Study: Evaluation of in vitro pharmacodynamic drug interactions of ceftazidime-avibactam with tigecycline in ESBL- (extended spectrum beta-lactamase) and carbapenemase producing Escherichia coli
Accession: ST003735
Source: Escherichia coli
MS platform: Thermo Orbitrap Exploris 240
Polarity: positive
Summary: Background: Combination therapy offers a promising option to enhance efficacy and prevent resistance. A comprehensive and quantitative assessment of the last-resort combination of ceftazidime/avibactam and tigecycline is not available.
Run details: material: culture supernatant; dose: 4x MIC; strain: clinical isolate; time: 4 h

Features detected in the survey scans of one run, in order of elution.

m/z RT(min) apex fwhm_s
296.1093 11.53 5.9e5 7
564.2382 11.53 5.8e5 12
802.8436 11.53 5.7e5 10
253.0856 11.53 5.0e5 9
261.1939 11.54 2.7e6 11
542.2565 11.54 1.9e6 12
282.1786 11.54 1.3e6 9
226.0821 11.54 8.2e5 13
643.3517 11.54 6.4e5 7
373.2444 11.54 6.4e5 10
632.3354 11.54 6.3e5 8
133.0606 11.54 5.3e5 6
70.0650 11.56 4.1e6 9
519.3860 11.56 2.6e6 7
602.3249 11.56 1.4e6 8
147.1127 11.56 1.1e6 17
587.3392 11.56 5.5e5 6
65.0496 11.57 6.5e5 11
242.1862 11.59 4.4e6 13
597.3348 11.59 4.4e6 10
260.2057 11.59 2.3e6 11
74.0599 11.59 1.1e6 4
129.1021 11.59 8.2e5 15
86.0947 11.59 8.1e5 11
472.2875 11.59 7.0e5 18
810.3616 11.60 2.5e6 9
260.2038 11.60 1.8e6 12
294.1671 11.60 1.6e6 12
554.3039 11.60 1.6e6 7
379.2087 11.60 8.8e5 8
416.2614 11.60 7.0e5 8
604.2816 11.60 6.9e5 6
205.0818 11.62 2.3e6 6
357.2495 11.62 1.2e6 15
630.2721 11.62 8.6e5 7
248.1242 11.62 7.5e5 7
416.1662 11.62 5.2e5 7
514.2869 11.63 5.5e5 7
271.0899 11.65 4.2e6 6
497.2088 11.65 1.4e6 5
250.1055 11.65 1.2e6 6
287.0639 11.65 7.8e5 6
519.1905 11.65 5.1e5 6
375.2237 11.67 4.6e6 7
72.0807 11.67 3.2e6 9
417.2454 11.67 2.3e6 10
213.0869 11.67 8.5e5 6
481.1959 11.67 5.3e5 7
504.2772 11.68 2.1e6 9
74.0599 11.68 1.4e6 28
249.1451 11.70 2.5e6 8
350.1556 11.70 9.0e5 6
497.2826 11.71 1.9e6 7
257.1608 11.71 8.8e5 7
187.0712 11.71 5.4e5 10
418.2182 11.73 2.0e6 9
362.1556 11.73 1.6e6 13
374.1557 11.73 8.0e5 9
444.2813 11.73 5.1e5 11
295.0956 11.74 4.0e6 6
317.1453 11.74 9.0e5 9
346.2212 11.74 8.4e5 6
189.0869 11.74 7.8e5 8
573.2508 11.74 7.4e5 12
192.0865 11.74 6.1e5 10
299.1000 11.76 5.3e6 9
184.0732 11.76 1.8e6 15
553.2906 11.76 1.6e6 7
331.2337 11.76 1.2e6 11
376.1713 11.76 1.2e6 6
471.2921 11.76 1.1e6 12
373.1716 11.76 8.5e5 6
294.7074 11.76 5.6e5 6
666.3435 11.76 5.4e5 9
544.3198 11.77 5.6e5 7
333.1401 11.77 5.6e5 6
116.0341 11.79 4.9e6 5
306.1592 11.79 4.9e6 9
74.0235 11.79 3.1e6 5
319.9935 11.79 7.7e5 7
427.1822 11.79 7.5e5 8
416.1594 11.80 2.2e6 6
70.0286 11.80 8.2e5 7
138.0580 11.80 7.5e5 6
156.0719 11.82 1.1e6 6
156.0724 11.85 1.3e6 8
460.2510 11.85 6.8e5 7
156.0799 11.87 1.6e6 12
156.0498 11.87 5.5e5 5
294.1671 11.90 4.6e6 12
253.1247 11.90 8.2e5 6
526.2979 11.90 7.9e5 7
448.1824 11.90 6.3e5 9
150.0582 11.91 3.4e6 6
163.0712 11.91 1.3e6 6
821.4250 11.91 7.9e5 13
156.0820 11.91 7.2e5 12
95.0603 11.91 5.1e5 13
205.0818 11.93 3.6e6 6
187.0712 11.93 6.9e5 6
